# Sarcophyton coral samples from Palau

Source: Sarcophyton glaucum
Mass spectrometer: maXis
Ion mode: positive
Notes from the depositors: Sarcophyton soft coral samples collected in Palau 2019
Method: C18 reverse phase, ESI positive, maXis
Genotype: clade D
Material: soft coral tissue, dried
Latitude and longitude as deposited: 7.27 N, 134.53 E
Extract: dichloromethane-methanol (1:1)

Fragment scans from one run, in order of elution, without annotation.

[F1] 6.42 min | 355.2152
strong (>30%): 353.1998 355.2148
weak (<5%): 105.0398 131.0590 144.0565 145.0765 157.0778 159.0948 173.1115 197.1144

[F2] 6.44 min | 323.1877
strong (>30%): 323.1876
medium (5-30%): 133.0749
weak (<5%): 95.0550 105.0390 107.0572 109.0720 135.0913 145.0750 149.1095 175.1277

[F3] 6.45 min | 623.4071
strong (>30%): 323.1882
medium (5-30%): 324.1915 341.1995
weak (<5%): 325.1976 342.2032 540.0048

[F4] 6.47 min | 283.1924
strong (>30%): 157.0777 213.1100 227.1262 283.1924
medium (5-30%): 145.0761 171.0945 199.1286 223.1308 255.1964 265.1808

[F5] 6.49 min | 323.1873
strong (>30%): 323.1882
weak (<5%): 81.0357 93.0375 105.0391 107.0544 119.0567 123.0885 145.0770 159.0913 161.1074

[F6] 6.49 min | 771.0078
strong (>30%): 215.1245 283.1929 479.2962 620.3990 620.9012 621.4014
medium (5-30%): 375.1757 479.7970 488.2996 488.8022

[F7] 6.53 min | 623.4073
strong (>30%): 323.1880
medium (5-30%): 324.1910 325.2011 341.1994 393.9637 475.9888 477.9855 540.0049 558.0148
weak (<5%): 342.2034

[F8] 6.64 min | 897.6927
strong (>30%): 317.2943 391.2747 450.3506
medium (5-30%): 93.0228 307.2119 318.2964 392.2762 428.3688 451.3542 471.3281

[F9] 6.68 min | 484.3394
strong (>30%): 360.3148 484.3392
medium (5-30%): 146.9838 361.3185 409.2931 410.2972
weak (<5%): 136.0469 338.3317 411.3000 440.2802

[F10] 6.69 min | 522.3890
strong (>30%): 104.0761 124.9720 184.0524 240.0832 522.3896
medium (5-30%): 86.0628 166.0402 181.0046 185.0557 483.3414

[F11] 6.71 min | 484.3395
strong (>30%): 360.3153 484.3394
medium (5-30%): 146.9835 361.3190 409.2925 410.2990
weak (<5%): 136.0469 150.0650 411.3000 440.2837

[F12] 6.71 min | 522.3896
strong (>30%): 104.0760 124.9719 184.0527 240.0838 522.3894
medium (5-30%): 86.0627 166.0403 181.0048 185.0558 483.3386

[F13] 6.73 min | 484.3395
strong (>30%): 360.3161 484.3391
medium (5-30%): 146.9834 361.3188 409.2914 410.2970
weak (<5%): 136.0476 150.0634 220.1499 411.3058

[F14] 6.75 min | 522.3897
strong (>30%): 104.0760 184.0525 240.0828 522.3889
medium (5-30%): 86.0629 124.9721 166.0407 181.0052 519.2591 520.2603

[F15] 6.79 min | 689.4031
strong (>30%): 339.1822 341.1994 343.1789 344.3430 355.1789 357.1945 371.1751 373.1905 687.3895 689.4042

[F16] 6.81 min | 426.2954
strong (>30%): 426.2951
medium (5-30%): 84.9944 138.0267 346.2986 362.2942
weak (<5%): 139.0343 152.0441 166.0609 363.2982 411.2712

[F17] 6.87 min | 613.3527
strong (>30%): 119.0565 121.0728 133.0740 145.0759 149.0716 157.0781 211.1291 323.1881 553.3306 611.4198

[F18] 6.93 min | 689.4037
strong (>30%): 341.1992 355.1796 357.1944 371.1755 373.1899 687.3879 689.4066
medium (5-30%): 339.1833 359.2119 372.1786

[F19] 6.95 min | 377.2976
strong (>30%): 179.1216
medium (5-30%): 123.0520 180.1252 377.2975
weak (<5%): 107.0541 109.0351 135.0544 193.1380 321.2334 359.2853

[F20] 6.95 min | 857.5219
strong (>30%): 857.5202
medium (5-30%): 527.2958 528.2991
weak (<5%): 184.0520 353.2014 440.3098 441.3131 467.2736 529.3024 797.4907

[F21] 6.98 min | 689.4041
strong (>30%): 341.1990 355.1793 357.1935 359.2100 371.1736 373.1892 687.3889 689.4044
medium (5-30%): 356.1824 387.1697

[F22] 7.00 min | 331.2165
strong (>30%): 105.0394 107.0547 119.0574 121.0730 133.0741 145.0761 159.0925 161.0729 169.0789 173.1110

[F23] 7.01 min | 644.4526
strong (>30%): 104.0761 644.4520
medium (5-30%): 132.0753 264.2545 280.2505 502.4936 520.5070 521.5065 641.4143 642.4192

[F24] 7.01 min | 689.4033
strong (>30%): 339.1835 341.1989 355.1793 356.1832 357.1946 371.1751 373.1897 387.1698 687.3902 689.4039

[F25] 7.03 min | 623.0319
strong (>30%): 540.0042 623.0315
medium (5-30%): 184.0525 393.9628 413.9704 415.9669 455.9832 475.9900 477.9852 558.0137

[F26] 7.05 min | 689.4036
strong (>30%): 339.1821 341.1989 355.1797 356.1843 357.1943 371.1747 373.1903 387.1721 687.3898 689.4033

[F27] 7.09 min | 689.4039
strong (>30%): 339.1837 341.1984 343.1784 355.1788 356.1836 357.1942 371.1752 373.1901 687.3894 689.4035

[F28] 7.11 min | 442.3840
strong (>30%): 84.9945 442.3842
medium (5-30%): 144.0767 383.3079
weak (<5%): 85.9975 95.0535 109.0702 281.2700 384.3133 440.3078

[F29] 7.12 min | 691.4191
strong (>30%): 339.1844 341.1986 355.1789 357.1944 371.1749 373.1893 387.1709 688.3933 689.4029 691.4194

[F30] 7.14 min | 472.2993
strong (>30%): 412.2755 472.2995
medium (5-30%): 413.2772
weak (<5%): 147.0921 184.0491 204.9683 315.2197 369.1958 375.2457 414.2834

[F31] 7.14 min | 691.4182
strong (>30%): 341.1988 355.1792 357.1943 359.2095 371.1743 373.1896 387.1699 688.3929 689.4054 691.4213

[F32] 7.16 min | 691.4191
strong (>30%): 339.1831 341.1988 343.1783 355.1789 356.1829 357.1931 371.1743 373.1891 689.4056 691.4199

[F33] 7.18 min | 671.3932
strong (>30%): 339.1837 354.1700 355.1790 357.1937 371.1754 669.3786 671.3963
medium (5-30%): 341.1989 353.1624 356.1844

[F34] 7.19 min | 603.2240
strong (>30%): 498.2028 499.2091 527.2063 528.2091 603.2228
medium (5-30%): 483.2122 500.2130 529.1880 543.2041 544.2086

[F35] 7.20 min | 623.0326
strong (>30%): 540.0043 623.0319
medium (5-30%): 393.9632 413.9690 415.9660 455.9835 475.9901 477.9850 541.0074 558.0153

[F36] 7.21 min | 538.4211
strong (>30%): 104.0763 184.0515 538.4209
medium (5-30%): 86.0625 105.0800 124.9720
weak (<5%): 166.0396 185.0544 535.3339 536.3401

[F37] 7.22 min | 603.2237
strong (>30%): 498.2021 499.2086 527.2061 603.2220
medium (5-30%): 500.2139 501.2225 528.2073 529.2162 544.2087 601.3895

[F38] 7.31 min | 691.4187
strong (>30%): 327.1830 339.1834 341.1991 355.1788 357.1949 359.2101 371.1757 373.1901 689.4053 691.4198

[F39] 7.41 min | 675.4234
strong (>30%): 339.1840 341.1990 343.1789 355.1789 357.1947 359.2105 371.1746 673.4095 675.4219
medium (5-30%): 356.1828

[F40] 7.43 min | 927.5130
strong (>30%): 927.5136
medium (5-30%): 651.3008 925.5551
weak (<5%): 184.0517 424.3151 499.3579 652.3028 679.3282 680.3378 765.4669

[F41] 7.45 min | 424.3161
strong (>30%): 424.3161
medium (5-30%): 136.0470 360.3156
weak (<5%): 150.0642 178.0983 206.1316 220.1497 346.2996 361.3198 409.2912

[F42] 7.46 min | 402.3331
strong (>30%): 338.3322
medium (5-30%): 108.0174 339.3352
weak (<5%): 320.3192 340.3392

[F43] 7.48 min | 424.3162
strong (>30%): 424.3160
medium (5-30%): 136.0466 150.0643 360.3153
weak (<5%): 178.0985 206.1323 220.1502 361.3183 409.2923 422.3012

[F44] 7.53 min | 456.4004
strong (>30%): 84.9945 456.4002
medium (5-30%): 144.0765 397.3248
weak (<5%): 85.0676 85.9981 95.0531 123.0889 295.2875 398.3266

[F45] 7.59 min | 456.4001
strong (>30%): 84.9943 456.3996
medium (5-30%): 144.0767 397.3237
weak (<5%): 85.9990 184.0542 198.1659 295.2847 398.3286 454.4237

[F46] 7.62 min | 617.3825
strong (>30%): 300.1573 339.1838
medium (5-30%): 175.0873 191.0475 257.1367 285.1335 301.1637 340.1868 357.1943 540.0038

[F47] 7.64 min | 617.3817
strong (>30%): 300.1577 339.1837
medium (5-30%): 175.0875 191.0475 257.1362 285.1333 301.1634 317.1614 340.1873 357.1948

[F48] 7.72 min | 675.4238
strong (>30%): 339.1828 341.1985 355.1790 357.1942 371.1745 673.4085 675.4229
medium (5-30%): 342.2015 359.2105 373.1901

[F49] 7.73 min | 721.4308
strong (>30%): 387.2072
medium (5-30%): 317.1621 341.1965 355.1804 388.2112 389.1882 401.2225 718.5619 719.4269 721.4315

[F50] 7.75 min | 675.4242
strong (>30%): 341.1988 673.4101 675.4262
medium (5-30%): 339.1828 342.2028 355.1788 357.1944 359.2097 371.1754 373.1902

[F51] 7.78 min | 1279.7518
strong (>30%): 337.1677 651.3665
medium (5-30%): 338.1711 355.1797 652.3691 653.3757
weak (<5%): 339.1757 356.1841 655.3978 657.4125

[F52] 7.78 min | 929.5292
strong (>30%): 929.5289
medium (5-30%): 653.3124
weak (<5%): 337.1678 338.1731 651.3738 654.3140 679.3333 680.3444 767.4739 927.5836

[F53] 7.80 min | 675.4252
strong (>30%): 341.1989 673.4092
medium (5-30%): 339.1847 342.2009 355.1782 356.1823 357.1933 359.2086 371.1744 675.4221

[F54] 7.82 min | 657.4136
strong (>30%): 341.1991
medium (5-30%): 339.1832 340.1900 342.2022 355.1783 357.1954 655.3975 657.4124
weak (<5%): 325.1662 343.2114

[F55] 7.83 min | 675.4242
strong (>30%): 341.1989
medium (5-30%): 339.1837 342.2023 343.2135 355.1783 357.1941 359.2103 371.1751 673.4110 675.4263

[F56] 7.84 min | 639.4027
strong (>30%): 325.2036
medium (5-30%): 326.2072 639.4028
weak (<5%): 309.2092 323.1885 324.1950 327.2103 337.1681 338.1740 353.1630

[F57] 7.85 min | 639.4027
strong (>30%): 325.2033
medium (5-30%): 326.2069 639.4026
weak (<5%): 323.1872 324.1937 327.2107 337.1667 339.1832 343.2149 353.1630

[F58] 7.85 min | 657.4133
strong (>30%): 341.1988
medium (5-30%): 311.1512 325.1674 339.1831 340.1899 342.2023 355.1792 357.1951 655.3971 657.4138

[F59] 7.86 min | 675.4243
strong (>30%): 341.1995
medium (5-30%): 339.1831 342.2026 343.2117 355.1786 356.1842 357.1939 371.1749 673.4099 675.4231

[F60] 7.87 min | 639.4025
strong (>30%): 325.2032
medium (5-30%): 323.1883 324.1928 326.2071 339.1823 639.4025
weak (<5%): 327.2094 337.1678 338.1761 637.3898

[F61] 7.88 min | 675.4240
strong (>30%): 341.1988
medium (5-30%): 339.1826 342.2019 343.2131 355.1784 357.1935 359.2111 371.1746 673.4099 675.4247

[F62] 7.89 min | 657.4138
strong (>30%): 339.1835 341.1981 355.1794 655.3986 657.4129
medium (5-30%): 311.1500 325.2023 340.1907 342.2031 357.1941

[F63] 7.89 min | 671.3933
strong (>30%): 311.1504 339.1458 339.1832 341.1991 354.1703 355.1791 356.1820 357.1930 371.1750 671.3951

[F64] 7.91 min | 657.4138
strong (>30%): 339.1827 341.1985 342.2045 355.1787 655.4005 657.4130
medium (5-30%): 340.1895 343.2101 357.1940 371.1758

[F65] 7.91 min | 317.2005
strong (>30%): 105.0390 107.0559 119.0565 131.0581 133.0742 145.0751 157.0773 159.0936 161.0726 173.1100

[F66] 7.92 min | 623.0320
strong (>30%): 540.0038 623.0319
medium (5-30%): 393.9642 413.9714 415.9662 455.9818 475.9891 477.9857 541.0070 558.0147

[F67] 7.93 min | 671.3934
strong (>30%): 202.0409 311.1507 339.1466 339.1829 341.1984 354.1705 355.1786 357.1939 371.1746 671.3961

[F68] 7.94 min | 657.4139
strong (>30%): 341.1993
medium (5-30%): 339.1833 340.1881 342.2028 343.2128 355.1795 357.1942 371.1748 655.4023 657.4128

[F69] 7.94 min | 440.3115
strong (>30%): 440.3134
medium (5-30%): 147.0908 165.0681 179.0845 184.0508 438.3000
weak (<5%): 119.0558 177.0642 209.0592 438.2182

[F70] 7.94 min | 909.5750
strong (>30%): 909.5759
medium (5-30%): 459.3043 460.3069 849.5542 905.5270 906.5322 907.5356
weak (<5%): 473.2460 501.2448 850.5584

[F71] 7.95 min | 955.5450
strong (>30%): 955.5448
medium (5-30%): 679.3307
weak (<5%): 333.2351 347.0853 517.2750 680.3348 681.3412 793.4914 794.4957

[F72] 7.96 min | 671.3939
strong (>30%): 213.0703 339.1831 340.1910 341.1967 355.1787 356.1858 357.1936
medium (5-30%): 339.1477 354.1713 371.1748

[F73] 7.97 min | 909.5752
strong (>30%): 905.5301 906.5310 907.5336 909.5768
medium (5-30%): 184.0504 459.3066 653.3159
weak (<5%): 654.3174 655.3308 656.3364

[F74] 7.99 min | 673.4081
strong (>30%): 339.1831 340.1899 341.1993 355.1789 356.1850 357.1949 371.1752 671.4081 673.4102
medium (5-30%): 343.2135

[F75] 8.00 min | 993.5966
strong (>30%): 307.2148
medium (5-30%): 135.0907 163.0373 267.1963 285.2091 308.2186 333.2328 359.2491 609.4501 610.4549

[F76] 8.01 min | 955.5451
strong (>30%): 955.5446
medium (5-30%): 653.3156
weak (<5%): 307.2156 486.2528 654.3189 655.3190 705.3478 706.3501 793.4891 794.4946

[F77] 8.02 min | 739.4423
strong (>30%): 184.0518 739.4427
medium (5-30%): 489.2419 491.2574
weak (<5%): 185.0564 305.1997 313.2662 490.2471 492.2618 737.4742

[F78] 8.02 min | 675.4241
strong (>30%): 339.1833 340.1883 341.1988 343.2147 355.1791 356.1866 357.1934 371.1751 673.4114 675.4255

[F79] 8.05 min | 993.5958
strong (>30%): 307.2164 341.1972
medium (5-30%): 135.0905 285.2079 308.2172 359.2460 609.4512 659.4278 990.6212 991.6077

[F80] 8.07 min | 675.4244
strong (>30%): 339.1833 341.1994 343.2146 355.1789 357.1940 673.4116 675.4236
medium (5-30%): 342.2034 356.1859 371.1752

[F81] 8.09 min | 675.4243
strong (>30%): 339.1836 341.1989 343.2151 355.1794 356.1862 357.1943 371.1744 673.4129 675.4257
medium (5-30%): 311.1866

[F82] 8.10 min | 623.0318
strong (>30%): 540.0039 623.0322
medium (5-30%): 339.1829 393.9629 415.9649 455.9840 475.9903 477.9854 541.0089 558.0135

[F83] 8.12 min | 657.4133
strong (>30%): 339.1834 341.1993 657.4131
medium (5-30%): 340.1892 342.2032 343.2129 355.1793 356.1841 357.1941 655.4021

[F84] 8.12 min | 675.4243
strong (>30%): 311.1860 339.1828 341.1989 343.2145 355.1783 356.1855 357.1933 371.1768 673.4126 675.4286

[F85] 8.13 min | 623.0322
strong (>30%): 540.0038 623.0319
medium (5-30%): 331.9434 393.9617 455.9834 475.9903 477.9863 541.0070 558.0147 621.4142

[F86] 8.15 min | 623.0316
strong (>30%): 477.9848 540.0044 623.0317
medium (5-30%): 393.9632 413.9723 415.9658 455.9837 475.9907 541.0083 558.0153

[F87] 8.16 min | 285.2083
strong (>30%): 93.0367 105.0396 107.0554 119.0567 121.0724 131.0580 133.0735 145.0753 149.0718 159.0925

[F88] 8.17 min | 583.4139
strong (>30%): 84.9944 119.0567 121.0731 133.0741 145.0754 157.0772 171.0945 173.1100 183.0952 267.1452

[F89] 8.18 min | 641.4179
strong (>30%): 341.1996 639.4016 641.4186
medium (5-30%): 84.9945 297.1919 325.2031 339.1838 342.2023 355.1779 357.1941

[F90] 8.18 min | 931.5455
strong (>30%): 931.5449
medium (5-30%): 679.3300
weak (<5%): 184.0508 341.1997 655.3295 656.3311 680.3330 765.4623 769.4828 929.6282

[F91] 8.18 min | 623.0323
strong (>30%): 540.0040 623.0319
medium (5-30%): 355.1785 393.9640 415.9659 455.9824 475.9901 477.9851 541.0069 558.0147

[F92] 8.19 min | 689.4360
strong (>30%): 341.1995 370.2033 371.2103 687.3940
medium (5-30%): 283.1544 327.1827 339.1842 342.2035 355.1792 357.1924

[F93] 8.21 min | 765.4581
strong (>30%): 184.0526 765.4584
medium (5-30%): 428.3689 489.2429 517.2742
weak (<5%): 185.0561 429.3723 490.2473 518.2800 763.4970

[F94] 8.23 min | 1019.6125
strong (>30%): 333.2323
medium (5-30%): 161.1092 175.1262 201.1442 241.1790 267.1960 285.2085 334.2352 359.2494 635.4669

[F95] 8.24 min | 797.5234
strong (>30%): 161.1087 184.0529 333.2329 334.2378
medium (5-30%): 119.0568 145.0750 159.0944 201.1471 285.2090 359.2497

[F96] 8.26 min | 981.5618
strong (>30%): 981.5604
medium (5-30%): 679.3325
weak (<5%): 333.2299 339.1819 665.3723 680.3309 705.3453 819.5038 978.6232 979.6404

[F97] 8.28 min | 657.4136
strong (>30%): 339.1837
medium (5-30%): 310.1785 340.1872 341.1987 355.1796 357.1950 358.1993 371.1753 655.4066 657.4146

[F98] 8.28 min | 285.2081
strong (>30%): 105.0388 107.0556 119.0571 121.0732 133.0745 135.0540 145.0756 149.0712 159.0933 285.2076

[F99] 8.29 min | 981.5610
strong (>30%): 981.5608
weak (<5%): 339.1834 653.3176 679.3298 705.3486 731.3665 732.3624 819.5098 978.6027 979.6509

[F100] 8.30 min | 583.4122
strong (>30%): 84.9945 121.0730 133.0748 135.0900 145.0754 147.0913 157.0766 159.0934 171.0928 173.1105

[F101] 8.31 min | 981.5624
strong (>30%): 981.5600
medium (5-30%): 731.3645
weak (<5%): 147.0925 184.0526 339.1822 355.1806 653.3155 679.3349 978.6251 979.6362

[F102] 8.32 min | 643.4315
strong (>30%): 357.1945 641.4183 643.4308
medium (5-30%): 309.2060 325.2028 341.1988 355.1778 358.1991 640.5490 641.5554

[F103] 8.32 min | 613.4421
strong (>30%): 357.1943 610.5021 611.4210 611.5073 613.4384
medium (5-30%): 231.1182 273.1316 297.1940 325.2031 359.2094

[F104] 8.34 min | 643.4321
strong (>30%): 341.1990 357.1951 641.4180 643.4313
medium (5-30%): 325.2041 339.1833 355.1777 522.5226 640.5497 641.5546

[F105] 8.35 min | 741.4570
strong (>30%): 741.4568
medium (5-30%): 184.0519 491.2582 492.2614
weak (<5%): 135.0900 215.1618 307.2176 493.2643 555.4938 738.5554

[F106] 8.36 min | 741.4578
strong (>30%): 741.4572
medium (5-30%): 184.0527 491.2578 492.2607
weak (<5%): 135.0901 307.2155 313.2621 493.2688 555.4960 738.5528

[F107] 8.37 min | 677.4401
strong (>30%): 339.1826 341.1982 343.2145 357.1959 359.2100 371.1750 507.2703 674.4178 675.4274 677.4386

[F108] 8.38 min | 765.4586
strong (>30%): 184.0524 765.4581
medium (5-30%): 491.2589 515.2582 763.4979
weak (<5%): 124.9713 185.0567 428.3668 516.2646 762.4894

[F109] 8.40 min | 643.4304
strong (>30%): 341.1994 641.4157 643.4329
medium (5-30%): 325.2029 328.2544 355.1791 357.1942 522.5209 640.4106 640.5494

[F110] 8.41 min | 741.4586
strong (>30%): 741.4574
medium (5-30%): 184.0527 489.2429 493.2743
weak (<5%): 104.0758 428.3679 490.2469 491.2527 494.2782 738.5574

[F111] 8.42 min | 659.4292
strong (>30%): 339.1833 341.1989 355.1788 357.1940 371.1757 657.4154 659.4277
medium (5-30%): 327.1840 342.2037 343.2137

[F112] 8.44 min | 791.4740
strong (>30%): 791.4730
medium (5-30%): 184.0523 489.2432 490.2464 543.2907 731.5001
weak (<5%): 544.2952 788.5671 789.5266 789.5769

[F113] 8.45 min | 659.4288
strong (>30%): 339.1826 341.1984 355.1790 357.1937 371.1737 657.4167 659.4285
medium (5-30%): 343.2137 356.1846 656.4070

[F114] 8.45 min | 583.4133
strong (>30%): 119.0569 133.0746 145.0755 157.0774 159.0926 171.0951 173.1123 183.0956 195.0977 209.1138

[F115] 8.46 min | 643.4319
strong (>30%): 641.4175 643.4327
medium (5-30%): 324.1955 325.2015 339.1818 341.1992 355.1798 357.1938 388.1975 640.5477

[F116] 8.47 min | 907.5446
strong (>30%): 907.5449
medium (5-30%): 659.3632
weak (<5%): 313.2622 651.2989 652.3095 660.3631 738.4538 745.4896 904.5979 905.6099

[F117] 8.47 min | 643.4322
strong (>30%): 641.4186 643.4333
medium (5-30%): 325.2009 339.1824 341.1996 355.1795 356.1837 357.1957 388.1972 640.4070

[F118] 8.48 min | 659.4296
strong (>30%): 339.1838 341.1987 355.1792 357.1959 371.1745 657.4265 659.4301
medium (5-30%): 343.2140 359.2117 656.4069
